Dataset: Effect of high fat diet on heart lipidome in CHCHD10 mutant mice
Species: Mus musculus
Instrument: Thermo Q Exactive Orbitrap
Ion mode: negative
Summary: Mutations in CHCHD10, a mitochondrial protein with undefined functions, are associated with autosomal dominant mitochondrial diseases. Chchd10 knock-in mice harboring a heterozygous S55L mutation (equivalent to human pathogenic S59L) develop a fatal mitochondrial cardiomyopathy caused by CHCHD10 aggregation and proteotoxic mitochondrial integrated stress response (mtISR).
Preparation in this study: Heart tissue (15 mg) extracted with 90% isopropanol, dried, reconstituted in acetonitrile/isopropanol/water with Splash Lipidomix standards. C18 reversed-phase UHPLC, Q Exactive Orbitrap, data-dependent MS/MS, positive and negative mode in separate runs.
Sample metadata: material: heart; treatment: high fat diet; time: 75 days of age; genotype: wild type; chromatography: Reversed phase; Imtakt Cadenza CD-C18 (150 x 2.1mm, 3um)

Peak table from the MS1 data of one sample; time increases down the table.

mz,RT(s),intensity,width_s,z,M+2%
1331.596,864,3.8e4,25,-,-
1166.990,865,4.8e4,14,-,-
1096.515,865,4.7e4,8,-,-
216.497,865,4.2e4,7,-,-
831.502,865,4.0e4,12,-,-
998.448,865,3.7e4,9,-,-
1061.492,866,1.4e5,22,-,-
987.477,866,1.4e5,10,1,-
1017.493,866,5.4e4,14,-,-
362.876,866,4.7e4,6,-,-
993.493,867,3.0e5,12,1,25
1002.447,867,5.1e4,9,-,-
853.580,867,4.2e4,10,-,-
955.492,867,3.9e4,9,-,-
959.443,867,3.9e4,20,-,-
1146.511,867,3.9e4,12,-,-
818.557,867,3.8e4,8,-,-
842.539,867,3.6e4,7,-,-
793.503,868,4.1e5,12,1,21
942.496,868,3.8e5,13,1,18
1307.600,868,1.8e5,15,1,20
878.497,868,1.6e5,13,1,29
736.493,868,1.4e5,13,1,-
763.510,868,1.4e5,14,1,-
1010.481,868,1.2e5,13,1,-
915.479,868,1.1e5,10,1,48
653.297,868,9.2e4,13,2,-
1055.461,868,6.7e4,13,1,-
977.476,868,5.5e4,9,1,-
1078.468,868,5.1e4,13,1,-
1213.744,868,5.0e4,13,1,-
1129.472,868,4.1e4,5,-,-
214.383,868,4.0e4,8,-,-
861.490,870,4.4e4,9,1,-
1329.582,870,4.1e4,13,1,-
947.486,870,3.9e4,6,-,-
242.943,870,3.9e4,9,-,-
895.485,871,7.2e4,9,-,-
1165.722,871,4.6e4,11,1,-
1053.445,871,3.6e4,15,-,-
762.503,873,3.6e5,19,-,-
1036.499,873,1.8e5,14,1,-
1081.481,873,1.2e5,13,1,-
1050.439,873,6.6e4,13,-,-
946.483,873,5.4e4,11,-,-
766.539,873,5.1e4,16,-,-
1103.471,873,5.0e4,18,-,-
340.203,873,4.7e4,35,-,-
984.481,873,3.8e4,14,-,-
1013.493,874,1.9e5,13,1,23
768.498,874,1.7e5,13,1,21
602.892,874,4.1e4,19,-,-
635.883,874,4.0e4,16,-,-
1030.481,874,3.8e4,22,-,-
967.495,875,1.5e5,13,-,-
1003.495,875,1.1e5,12,-,-
983.461,875,8.7e4,11,-,-
1104.484,875,7.2e4,13,-,-
220.886,875,7.0e4,13,-,-
893.537,875,6.9e4,13,-,-
982.452,875,5.4e4,14,-,-
984.531,875,5.2e4,21,1,-
1025.464,875,5.1e4,11,1,-
1149.466,875,5.1e4,15,1,-
1053.490,875,5.1e4,16,-,-
816.518,875,4.6e4,15,-,-
1155.483,875,4.5e4,14,1,-
1024.462,875,4.4e4,11,-,-
804.519,875,4.2e4,15,1,-
823.489,875,3.7e4,9,-,-
1019.510,877,4.4e5,15,1,-
828.481,877,3.0e5,13,1,-
941.489,877,2.1e5,19,-,-
916.533,877,1.9e5,13,1,-
821.535,877,1.8e5,13,1,13
1271.748,877,1.8e5,12,1,32
1087.496,877,1.4e5,15,1,-
806.535,877,9.1e4,21,-,-
896.466,877,8.8e4,11,1,-
1051.444,877,7.2e4,9,-,-
846.474,877,5.9e4,14,-,-
248.922,877,5.9e4,21,-,-
1028.462,877,5.6e4,14,-,-
1118.427,877,4.1e4,8,-,-
838.517,877,3.9e4,13,-,-
839.520,877,3.8e4,6,-,-
844.455,877,3.6e4,14,-,-
791.517,878,8.5e4,13,1,-
1035.484,878,7.9e4,15,-,-
836.525,878,5.5e4,5,-,-
819.518,878,4.0e4,9,-,-
982.507,878,3.9e4,12,-,-
396.146,878,3.6e4,19,-,-
842.514,879,1.6e5,12,1,-
1009.476,879,6.8e4,22,-,-
737.438,879,5.7e4,14,1,-
775.533,880,4.8e5,13,1,7
924.577,880,2.1e5,12,1,23
1197.749,880,1.4e5,11,1,22
797.535,880,1.4e5,13,-,-
